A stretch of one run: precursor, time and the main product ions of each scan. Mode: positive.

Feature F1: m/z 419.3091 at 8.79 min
>20% | 80.945 / 127.147 / 149.024 / 209.995 / 398.681
5-20% | 85.062 / 140.070 / 150.037 / 167.032 / 181.138 / 218.073 / 250.093 / 275.144 / 275.169 / 276.186 / 293.184 / 374.822 / 417.268
<5% | 102.874

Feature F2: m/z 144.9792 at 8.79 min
>20% | 103.957 / 121.966 / 131.966 / 144.982
5-20% | 133.958

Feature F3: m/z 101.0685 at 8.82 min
>20% | 101.071 / 101.107
<5% | 101.272

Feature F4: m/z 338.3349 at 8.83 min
>20% | 338.340
5-20% | 103.072 / 135.120 / 156.139 / 196.865 / 219.208 / 244.843 / 254.286 / 268.275 / 272.086 / 318.890 / 321.319
<5% | 162.905

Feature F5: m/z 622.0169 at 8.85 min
>20% | 115.111 / 173.156 / 175.042 / 245.159 / 283.073 / 283.225 / 285.819 / 286.993 / 300.209 / 307.239 / 310.032 / 314.939 / 368.961 / 369.196 / 369.261 / 396.462 / 416.278 / 443.747 / 455.991 / 559.508 / 560.517 / 561.444 / 561.528
5-20% | 228.131 / 292.926 / 311.947 / 347.283 / 394.981

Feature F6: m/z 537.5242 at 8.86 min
>20% | 282.279
5-20% | 281.293 / 283.282 / 299.307
<5% | 300.309

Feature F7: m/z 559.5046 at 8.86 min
>20% | 117.088 / 228.120 / 233.171 / 256.115 / 404.135 / 476.917 / 521.425
5-20% | 195.141 / 249.988 / 256.818 / 278.026 / 289.236 / 312.984 / 332.856 / 391.019 / 441.288 / 539.453 / 557.406

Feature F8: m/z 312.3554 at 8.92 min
>20% | 151.144 / 252.128 / 285.124 / 295.117 / 310.168 / 310.335

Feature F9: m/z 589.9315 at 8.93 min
>20% | 115.077 / 115.111 / 117.090 / 173.154 / 174.144 / 175.134 / 176.138 / 228.124 / 233.177 / 291.219 / 407.299
5-20% | 80.946 / 101.099 / 110.070 / 112.074 / 137.101 / 157.119 / 175.213 / 177.135 / 215.150 / 226.887 / 231.197 / 234.175 / 273.194 / 284.972 / 343.779 / 425.296 / 587.268

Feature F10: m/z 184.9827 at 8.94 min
>20% | 117.982 / 143.962 / 161.972 / 168.099 / 179.987
5-20% | 145.949

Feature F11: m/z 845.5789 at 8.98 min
>20% | 172.109 / 206.076 / 206.146 / 227.197 / 228.202 / 248.907 / 272.132 / 306.138 / 342.211 / 361.285 / 445.245 / 466.238 / 491.815 / 540.859 / 543.964 / 559.516 / 574.352 / 617.521 / 645.434 / 646.415 / 655.344 / 675.532 / 770.274 / 786.101 / 807.437 / 817.564 / 841.635 / 842.652

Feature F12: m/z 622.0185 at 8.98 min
>20% | 622.026
5-20% | 98.098 / 104.077 / 115.108 / 117.090 / 124.087 / 178.038 / 198.126 / 221.123 / 228.126 / 229.921 / 247.081 / 247.909 / 247.935 / 250.855 / 290.282 / 338.346 / 387.207 / 448.282 / 479.377 / 515.088 / 539.998 / 579.001 / 588.386 / 618.948 / 619.412 / 619.550 / 620.423

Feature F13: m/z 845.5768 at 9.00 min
>20% | 167.080 / 227.197 / 229.123 / 296.131 / 298.052 / 423.794 / 462.296 / 466.963 / 516.046 / 521.227 / 575.414 / 591.518 / 640.937 / 645.424 / 655.991 / 677.504 / 677.971 / 679.414 / 808.002 / 814.582 / 816.041 / 816.094 / 828.796 / 833.597 / 841.907 / 842.658 / 842.727 / 844.036

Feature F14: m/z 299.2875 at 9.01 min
>20% | 257.247
5-20% | 95.086 / 258.252 / 275.255 / 297.235
<5% | 111.086 / 160.974 / 198.998 / 205.182 / 219.189 / 239.148

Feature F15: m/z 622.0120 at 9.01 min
>20% | 157.121 / 158.103 / 173.153 / 175.143 / 184.891 / 190.005 / 197.195 / 228.126 / 231.185 / 254.929 / 265.175 / 320.319 / 329.960 / 349.962 / 407.299 / 453.045 / 481.376 / 541.005 / 543.855 / 582.993 / 589.414 / 605.473 / 619.012 / 619.375 / 619.427 / 619.533 / 619.940 / 620.501

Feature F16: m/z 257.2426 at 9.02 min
>20% | 104.008 / 121.102 / 125.091 / 141.029 / 232.874 / 233.926 / 234.001 / 238.173

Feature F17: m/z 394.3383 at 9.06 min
>20% | 98.981 / 124.087 / 159.100 / 164.148 / 228.116 / 322.253 / 323.256 / 332.952
5-20% | 97.100

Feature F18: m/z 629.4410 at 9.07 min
>20% | 81.032 / 115.112 / 117.091 / 173.154 / 175.131 / 214.155 / 231.198 / 233.177 / 243.174 / 543.387
5-20% | 117.121 / 159.135 / 174.163 / 185.134 / 232.201 / 255.161 / 291.210 / 301.221 / 330.241 / 347.274 / 372.234 / 427.308 / 429.280 / 445.308 / 485.339 / 487.331 / 601.435 / 603.414

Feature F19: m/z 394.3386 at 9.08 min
>20% | 228.122 / 279.924 / 322.255
5-20% | 112.995 / 211.027 / 229.122 / 250.158 / 251.167 / 254.212 / 298.347 / 314.134 / 321.084 / 370.823 / 378.313 / 391.752

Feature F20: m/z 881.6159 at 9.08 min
>20% | 881.629
5-20% | 228.118 / 640.952 / 675.359
<5% | 87.038 / 125.070 / 131.065 / 305.182 / 459.276 / 517.378 / 526.320 / 543.319 / 553.426 / 577.392 / 603.408 / 613.440 / 617.375 / 619.432 / 630.980 / 693.464 / 718.984 / 722.481 / 795.510 / 796.512 / 822.883 / 861.676 / 878.589 / 879.656

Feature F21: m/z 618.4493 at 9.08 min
>20% | 115.113 / 117.091 / 173.153 / 175.133 / 233.174
5-20% | 87.036 / 115.075 / 116.115 / 117.117 / 117.148 / 175.171 / 176.139 / 177.143 / 193.149 / 213.190 / 229.967 / 232.194 / 253.196 / 291.222 / 331.955 / 367.269 / 413.988 / 446.965 / 449.968 / 465.359 / 525.888 / 560.418 / 599.423

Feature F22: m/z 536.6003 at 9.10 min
>20% | 228.118 / 281.296 / 282.279 / 318.792 / 381.795 / 471.794 / 489.810
5-20% | 88.049 / 172.859 / 215.787 / 244.902 / 262.852 / 274.796 / 283.280 / 289.787 / 294.074 / 299.303 / 362.800 / 363.788 / 365.784 / 408.789 / 424.809 / 443.978 / 453.788 / 453.831 / 471.122 / 472.800 / 477.715

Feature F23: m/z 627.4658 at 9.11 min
>20% | 115.112 / 117.091 / 173.156 / 174.158 / 214.154 / 231.197 / 243.176 / 429.288
5-20% | 81.031 / 101.096 / 115.077 / 159.143 / 175.136 / 176.133 / 185.139 / 233.161 / 249.220 / 262.064 / 289.243 / 307.246 / 309.224 / 313.194 / 347.283 / 356.775 / 372.249 / 487.314 / 503.352 / 544.385

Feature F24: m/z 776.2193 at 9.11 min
>20% | 223.065 / 266.998 / 281.052 / 285.007 / 299.063 / 355.072 / 356.074 / 371.102 / 372.103 / 373.095 / 429.093 / 445.120 / 446.120 / 503.108
5-20% | 225.044 / 268.003 / 282.057 / 286.006 / 341.015 / 342.014 / 357.060 / 359.028 / 447.108 / 504.112 / 505.109 / 506.120 / 519.141 / 776.229

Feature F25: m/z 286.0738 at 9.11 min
>20% | 203.860 / 210.881 / 217.889 / 222.866 / 228.066 / 228.118 / 230.861 / 230.880 / 233.906 / 241.243 / 243.884 / 263.893 / 269.176 / 284.333
5-20% | 116.072 / 192.868 / 194.880 / 215.880 / 226.124 / 229.131 / 235.886 / 244.883 / 261.891 / 269.084 / 286.077
<5% | 229.266

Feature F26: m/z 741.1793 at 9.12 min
>20% | 147.066 / 225.035 / 281.052 / 295.106 / 299.063 / 300.059 / 326.963 / 341.018 / 355.071 / 359.026 / 415.034 / 429.089 / 503.107 / 504.111 / 505.109
5-20% | 207.030 / 221.088 / 239.098 / 267.004 / 283.041 / 284.028 / 285.014 / 320.328 / 328.980 / 356.071 / 383.043 / 399.068 / 430.081

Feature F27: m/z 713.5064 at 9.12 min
>20% | 713.515
5-20% | 135.056 / 226.101 / 553.416 / 554.423 / 556.891
<5% | 215.138 / 234.013 / 319.112 / 513.325 / 549.389 / 571.801 / 631.435 / 678.148 / 711.445 / 711.498 / 711.522 / 711.976

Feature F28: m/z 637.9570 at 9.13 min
>20% | 101.098 / 115.111 / 117.090 / 117.116 / 159.137 / 173.153 / 180.897 / 215.158 / 217.820 / 231.198 / 244.188 / 258.029 / 272.698 / 291.222 / 347.280 / 352.793 / 371.239 / 429.281 / 455.130 / 477.924 / 596.003 / 617.437 / 621.404 / 629.469 / 634.716 / 636.139

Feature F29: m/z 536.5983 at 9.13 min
>20% | 274.800 / 282.281 / 283.282 / 471.791 / 489.809
5-20% | 217.800 / 223.063 / 224.085 / 228.106 / 228.123 / 264.023 / 285.006 / 298.343 / 299.298 / 327.890 / 355.809 / 363.788 / 370.893 / 372.115 / 383.796 / 408.787 / 409.790 / 426.833 / 453.785 / 453.820 / 453.853 / 470.840 / 512.825

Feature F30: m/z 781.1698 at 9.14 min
>20% | 175.137 / 207.039 / 230.123 / 243.075 / 267.009 / 281.041 / 283.056 / 297.096 / 342.989 / 343.021 / 356.073 / 358.065 / 361.023 / 371.105 / 372.106 / 373.094 / 431.080 / 446.129 / 447.002 / 447.115 / 506.103 / 693.919 / 693.997 / 725.701 / 777.542 / 778.560 / 779.226 / 779.427

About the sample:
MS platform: maXis
Preparation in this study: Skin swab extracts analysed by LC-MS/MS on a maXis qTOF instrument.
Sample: run type: pooled QC
Project: skin swabs
Tags: skin swabs, lesions
